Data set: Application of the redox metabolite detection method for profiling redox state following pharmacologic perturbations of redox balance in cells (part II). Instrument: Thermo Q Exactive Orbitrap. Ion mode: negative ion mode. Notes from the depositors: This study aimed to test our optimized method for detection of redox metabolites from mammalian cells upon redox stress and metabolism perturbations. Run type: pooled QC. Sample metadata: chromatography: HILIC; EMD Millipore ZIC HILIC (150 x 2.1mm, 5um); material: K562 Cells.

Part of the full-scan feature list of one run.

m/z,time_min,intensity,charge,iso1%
545.041,11.29,3.4e4,-,-
160.962,11.29,3.1e4,-,-
325.066,11.29,2.8e4,-,-
201.114,11.29,2.8e4,-,-
357.000,11.31,3.7e4,-,-
285.073,11.33,1.0e5,1,9
373.101,11.33,4.6e4,-,-
131.036,11.33,3.7e4,-,-
80.965,11.36,1.6e5,-,-
118.952,11.36,1.4e5,-,-
241.012,11.38,7.0e4,-,-
224.916,11.40,1.7e5,-,-
152.927,11.40,1.0e5,-,-
176.942,11.40,9.1e4,-,-
198.918,11.40,6.0e4,-,-
107.050,11.40,3.8e4,-,-
275.089,11.40,3.1e4,-,-
744.087,11.44,4.0e4,-,-
198.924,11.44,3.2e4,-,-
402.012,11.44,3.0e4,-,-
440.133,11.46,3.0e4,-,-
184.986,11.47,7.0e4,-,-
254.876,11.47,4.8e4,-,-
196.929,11.47,3.1e4,-,-
199.134,11.47,3.1e4,-,-
106.041,11.47,2.9e4,-,-
192.920,11.51,1.2e5,-,-
264.909,11.51,7.1e4,-,-
118.999,11.51,4.9e4,-,-
137.025,11.51,3.4e4,-,-
371.539,11.51,3.2e4,-,-
194.083,11.51,2.9e4,-,-
225.150,11.51,2.7e4,-,-
158.944,11.55,1.7e5,-,-
297.883,11.55,7.5e4,-,-
96.978,11.55,5.1e4,-,-
346.846,11.55,3.8e4,-,-
282.907,11.55,3.3e4,-,-
155.072,11.55,3.2e4,-,-
149.010,11.55,3.1e4,-,-
168.050,11.55,2.7e4,-,-
254.015,11.55,2.7e4,-,-
78.959,11.58,1.9e5,-,-
260.893,11.58,8.0e4,-,-
258.892,11.58,7.1e4,-,-
300.885,11.58,4.9e4,-,-
294.868,11.58,4.0e4,-,-
278.891,11.62,3.4e4,-,-
85.004,11.62,3.1e4,-,-
212.075,11.62,2.9e4,-,-
280.874,11.66,5.2e4,-,-
246.930,11.69,5.7e4,1,22
96.977,11.69,3.9e4,-,-
166.958,11.69,3.5e4,-,-
131.036,11.69,3.4e4,-,-
312.903,11.69,3.3e4,-,-
199.970,11.73,8.7e4,-,-
316.850,11.73,2.7e4,-,-
262.908,11.77,6.4e4,-,-
166.975,11.77,6.3e4,-,-
78.959,11.80,1.7e5,-,-
328.925,11.80,5.9e4,-,-
254.919,11.80,5.0e4,-,-
206.950,11.80,5.0e4,-,-
204.914,11.80,3.2e4,-,-
148.962,11.80,2.9e4,-,-
633.131,11.82,5.3e4,-,-
588.077,11.84,5.2e4,-,-
305.069,11.88,6.7e4,2,28
328.880,11.88,3.8e4,-,-
206.047,11.88,3.4e4,-,-
112.052,11.88,3.1e4,-,-
88.988,11.91,2.2e5,-,-
194.906,11.91,3.8e4,-,-
294.135,11.91,3.2e4,-,-
216.935,11.95,4.3e4,-,-
134.986,11.99,3.2e4,-,-
109.041,11.99,3.2e4,-,-
261.073,12.00,5.6e4,-,-
96.977,12.02,4.6e4,-,-
247.057,12.02,4.2e4,-,-
99.045,12.02,2.9e4,-,-
251.962,12.06,1.2e5,2,20
505.933,12.06,5.8e4,-,-
506.929,12.06,4.0e4,-,-
309.102,12.06,3.8e4,-,-
268.997,12.06,3.5e4,-,-
602.910,12.06,3.5e4,-,-
442.018,12.06,3.3e4,-,-
294.849,12.06,3.0e4,-,-
374.816,12.06,2.8e4,-,-
130.087,12.06,2.8e4,-,-
98.956,12.09,2.2e5,-,-
336.859,12.09,1.8e5,-,-
216.919,12.09,1.7e5,-,-
209.031,12.09,1.6e5,-,-
238.892,12.09,1.4e5,-,-
272.992,12.09,1.2e5,-,-
152.918,12.09,1.1e5,-,-
218.905,12.09,9.3e4,-,-
170.997,12.09,9.2e4,-,-
336.869,12.09,8.6e4,-,-
358.841,12.09,6.8e4,-,-
456.807,12.09,6.3e4,-,-
260.883,12.09,6.0e4,-,-
196.932,12.09,5.9e4,-,-
176.933,12.09,5.2e4,-,-
520.908,12.09,5.2e4,-,-
308.048,12.09,4.9e4,-,-
232.875,12.09,4.4e4,-,-
330.842,12.09,4.4e4,-,-
275.018,12.09,4.3e4,-,-
282.953,12.09,4.2e4,-,-
98.964,12.09,3.9e4,-,-
330.852,12.09,3.8e4,-,-
234.917,12.09,3.5e4,-,-
254.857,12.09,3.5e4,-,-
352.834,12.09,3.4e4,-,-
238.879,12.09,3.0e4,-,-
221.155,12.09,3.0e4,-,-
314.875,12.09,2.8e4,-,-
221.119,12.09,2.7e4,-,-
116.983,12.09,2.7e4,-,-
288.987,12.11,1.0e5,-,-
290.968,12.11,6.9e4,-,-
492.933,12.11,6.8e4,-,-
306.998,12.11,3.1e4,-,-
138.971,12.13,1.9e5,-,-
252.915,12.13,1.0e5,-,-
192.910,12.13,8.2e4,-,-
136.940,12.13,6.9e4,-,-
232.884,12.13,5.4e4,-,-
156.940,12.13,4.7e4,-,-
313.005,12.13,4.2e4,-,-
358.851,12.13,3.9e4,-,-
602.912,12.13,3.8e4,-,-
218.914,12.13,3.4e4,-,-
338.855,12.13,3.2e4,-,-
181.992,12.13,3.1e4,-,-
312.894,12.15,2.8e4,-,-
224.907,12.17,1.1e5,-,-
260.873,12.17,7.9e4,-,-
238.901,12.17,7.0e4,-,-
402.996,12.17,6.3e4,-,-
254.866,12.17,4.1e4,-,-
242.905,12.17,4.0e4,-,-
300.866,12.17,3.4e4,-,-
154.015,12.17,3.0e4,-,-
300.876,12.17,2.9e4,-,-
220.891,12.17,2.9e4,-,-
526.911,12.19,4.8e4,1,24
264.899,12.20,4.4e4,-,-
258.882,12.20,4.1e4,-,-
111.020,12.24,5.4e4,-,-
131.035,12.24,2.8e4,-,-
216.981,12.28,9.5e4,-,-
323.029,12.28,2.8e4,-,-
262.908,12.31,5.3e4,-,-
280.874,12.33,4.7e4,-,-
604.071,12.35,6.4e4,1,16
206.950,12.35,4.9e4,-,-
235.134,12.35,2.9e4,-,-
136.962,12.39,4.3e4,-,-
339.993,12.39,2.6e4,-,-
295.886,12.42,1.1e5,-,-
246.930,12.42,5.8e4,-,-
326.926,12.42,5.0e4,-,-
131.036,12.42,4.8e4,-,-
238.128,12.42,4.4e4,-,-
165.997,12.42,3.2e4,-,-
144.976,12.42,2.9e4,-,-
360.971,12.46,7.2e4,-,-
140.978,12.46,6.8e4,-,-
194.953,12.46,5.7e4,-,-
294.912,12.46,3.2e4,-,-
188.955,12.46,3.0e4,-,-
194.947,12.46,2.7e4,-,-
298.047,12.46,2.7e4,-,-
131.083,12.50,1.3e5,-,-
481.978,12.50,1.2e5,1,8
180.958,12.50,7.5e4,-,-
198.924,12.50,3.3e4,-,-
300.885,12.50,2.8e4,-,-
136.950,12.53,6.2e4,-,-
503.946,12.53,5.0e4,-,-
328.880,12.53,4.4e4,-,-
96.978,12.53,3.4e4,-,-
85.004,12.53,3.1e4,-,-
176.936,12.53,2.9e4,-,-
356.868,12.53,2.8e4,-,-
492.873,12.53,2.8e4,-,-
86.025,12.53,2.7e4,-,-
167.058,12.53,2.6e4,-,-
172.143,12.53,2.6e4,-,-
224.916,12.57,1.4e5,-,-
264.909,12.57,5.7e4,-,-
254.876,12.57,3.1e4,-,-
154.088,12.57,3.0e4,-,-
93.019,12.57,2.7e4,-,-
154.960,12.60,6.0e4,-,-
260.893,12.60,4.9e4,-,-
112.052,12.60,4.7e4,-,-
308.058,12.60,4.5e4,-,-
220.900,12.60,4.3e4,-,-
159.067,12.60,4.3e4,-,-
331.000,12.60,4.3e4,-,-
346.846,12.60,4.2e4,-,-
240.890,12.60,3.6e4,-,-
314.886,12.60,3.4e4,-,-
288.887,12.60,3.2e4,-,-
276.901,12.60,3.2e4,-,-
111.045,12.60,2.9e4,-,-
234.945,12.60,2.7e4,-,-
216.929,12.64,7.4e4,-,-
294.904,12.64,5.6e4,-,-
422.088,12.64,4.1e4,-,-
234.926,12.64,3.6e4,-,-
253.145,12.64,3.5e4,-,-
256.891,12.64,3.4e4,-,-
352.896,12.64,3.3e4,-,-
492.871,12.64,3.2e4,-,-
225.150,12.64,3.1e4,-,-
464.992,12.64,2.9e4,-,-
278.891,12.64,2.7e4,-,-
240.143,12.64,2.7e4,-,-
394.966,12.68,2.0e5,1,18
197.971,12.68,1.2e5,-,-
312.903,12.68,5.0e4,-,-
116.960,12.68,4.9e4,-,-
253.218,12.68,4.8e4,-,-
248.973,12.68,4.4e4,-,-
466.990,12.68,4.2e4,-,-
286.013,12.68,3.7e4,-,-
423.917,12.68,3.6e4,-,-
399.901,12.68,3.4e4,-,-
287.923,12.68,3.3e4,-,-
227.130,12.68,3.0e4,-,-
266.929,12.68,2.8e4,-,-
279.233,12.68,2.7e4,-,-
325.933,12.71,1.2e5,-,-
339.928,12.71,1.1e5,-,-
293.937,12.71,1.1e5,-,-
205.160,12.71,9.4e4,-,-
154.996,12.71,8.0e4,-,-
251.470,12.71,6.1e4,-,-
281.969,12.71,5.9e4,-,-
197.955,12.71,5.9e4,-,-
440.946,12.71,5.5e4,-,-
228.205,12.71,5.1e4,-,-
505.932,12.71,3.8e4,-,-
237.967,12.71,3.6e4,-,-
221.965,12.71,3.3e4,-,-
323.030,12.71,3.1e4,-,-
213.982,12.75,2.2e5,-,-
107.991,12.75,1.7e5,-,-
459.906,12.75,1.4e5,-,-
418.963,12.75,1.1e5,1,40
220.147,12.75,1.0e5,-,-
136.994,12.75,9.3e4,-,-
361.910,12.75,7.8e4,-,-
461.904,12.75,7.6e4,-,-
277.959,12.75,7.5e4,-,-
365.926,12.75,5.8e4,-,-
533.881,12.75,4.9e4,-,-
504.946,12.75,4.6e4,-,-
317.935,12.75,4.4e4,-,-
459.327,12.75,3.9e4,-,-
260.965,12.75,3.8e4,-,-
110.991,12.79,2.1e5,-,-
89.025,12.79,2.0e5,-,-
222.915,12.79,2.0e5,-,-
317.945,12.79,1.6e5,-,-
169.992,12.79,1.5e5,-,-
135.986,12.79,1.0e5,-,-
257.966,12.79,6.9e4,-,-
107.036,12.79,6.7e4,-,-
125.002,12.79,6.0e4,-,-
241.145,12.79,5.8e4,-,-
356.868,12.79,3.5e4,-,-
335.944,12.79,3.5e4,-,-
220.900,12.79,3.0e4,-,-
277.145,12.79,2.9e4,-,-
383.923,12.79,2.9e4,-,-
253.944,12.81,1.4e5,-,-
138.020,12.82,1.8e5,-,-
140.966,12.82,1.1e5,-,-
359.909,12.82,8.3e4,-,-
198.060,12.82,8.0e4,-,-
185.155,12.82,7.4e4,-,-
133.087,12.82,5.1e4,-,-
125.995,12.82,4.9e4,-,-
221.082,12.82,4.8e4,-,-
249.171,12.82,4.4e4,-,-
490.875,12.82,3.9e4,-,-
492.871,12.82,3.8e4,-,-
227.166,12.82,3.4e4,-,-
464.991,12.82,3.2e4,-,-
225.150,12.82,3.1e4,-,-
228.205,12.82,3.0e4,-,-
221.119,12.82,2.9e4,-,-
80.965,12.86,2.1e5,-,-
223.029,12.86,8.2e4,-,-
144.111,12.86,7.3e4,-,-
161.046,12.86,7.1e4,-,-
166.958,12.86,6.3e4,-,-
122.025,12.86,5.3e4,-,-
115.004,12.86,4.9e4,-,-
187.098,12.86,4.7e4,-,-
136.950,12.86,4.6e4,-,-
111.020,12.86,4.3e4,-,-
395.886,12.86,4.1e4,-,-
339.916,12.86,4.0e4,-,-
154.985,12.86,3.8e4,-,-
280.208,12.86,3.3e4,-,-
453.914,12.86,3.0e4,-,-
333.911,12.86,2.9e4,-,-
296.882,12.86,2.8e4,-,-
429.034,12.86,2.8e4,-,-
505.932,12.86,2.6e4,-,-
118.005,12.89,7.0e4,-,-
264.909,12.89,6.6e4,-,-
237.967,12.89,3.9e4,-,-
277.145,12.89,3.7e4,-,-
462.897,12.89,3.3e4,-,-
88.988,12.89,3.2e4,-,-
241.144,12.89,3.1e4,-,-
299.044,12.89,3.1e4,-,-
294.868,12.89,3.0e4,-,-
221.182,12.89,2.9e4,-,-
236.105,12.89,2.8e4,-,-
339.992,12.89,2.6e4,-,-
216.929,12.93,7.1e4,-,-
213.186,12.93,6.0e4,-,-
314.886,12.93,5.1e4,-,-
402.996,12.93,4.0e4,-,-
166.051,12.93,3.6e4,-,-
130.051,12.93,3.3e4,-,-
277.919,12.93,2.9e4,-,-
316.851,12.93,2.7e4,-,-
334.897,12.93,2.6e4,-,-
192.920,12.97,9.4e4,-,-
180.958,12.97,9.1e4,-,-
96.960,12.97,6.0e4,-,-
157.051,12.97,4.1e4,-,-
352.896,12.97,3.7e4,-,-
282.252,12.97,3.3e4,-,-
150.002,12.97,2.8e4,-,-
159.103,12.97,2.7e4,-,-
152.927,13.00,7.3e4,-,-
601.011,13.00,5.5e4,-,-
280.906,13.00,3.7e4,-,-
346.846,13.00,3.6e4,-,-
308.058,13.00,3.5e4,-,-
184.968,13.00,3.5e4,-,-
622.995,13.00,3.4e4,-,-
72.993,13.00,3.0e4,-,-
224.916,13.04,1.4e5,-,-
246.930,13.04,7.2e4,1,17
206.950,13.04,5.4e4,-,-
260.892,13.04,4.7e4,-,-
204.914,13.04,4.1e4,-,-
141.092,13.04,3.8e4,-,-
282.906,13.04,3.4e4,-,-
161.009,13.04,2.9e4,-,-
258.892,13.08,6.3e4,-,-
209.031,13.08,3.3e4,-,-
188.955,13.08,2.8e4,-,-
295.886,13.11,8.6e4,-,-
297.883,13.11,6.4e4,-,-
234.872,13.11,4.4e4,-,-
240.871,13.15,7.9e4,-,-
237.872,13.15,5.7e4,-,-
238.870,13.15,4.8e4,-,-
236.871,13.15,3.1e4,-,-
239.872,13.15,2.6e4,-,-
521.984,13.19,6.9e4,-,-
543.952,13.19,5.4e4,1,22
103.999,13.19,2.6e4,-,-
288.887,13.22,3.1e4,-,-
206.938,13.22,2.7e4,-,-
280.874,13.26,5.6e4,-,-
130.088,13.26,2.9e4,-,-
220.900,13.30,4.2e4,-,-
300.885,13.30,3.1e4,-,-
153.092,13.30,2.9e4,-,-
294.904,13.32,5.8e4,-,-
262.908,13.33,7.1e4,-,-
143.035,13.33,3.0e4,-,-
256.891,13.37,3.2e4,-,-
199.134,13.37,3.0e4,-,-
328.880,13.41,4.5e4,-,-
122.968,13.44,2.2e5,-,-
228.932,13.44,1.5e5,-,-
229.959,13.44,7.3e4,-,-
312.903,13.44,4.1e4,-,-
216.935,13.44,2.8e4,-,-
78.959,13.48,1.1e5,-,-
102.056,13.48,4.8e4,-,-
206.047,13.48,4.2e4,-,-
133.014,13.51,4.0e4,-,-
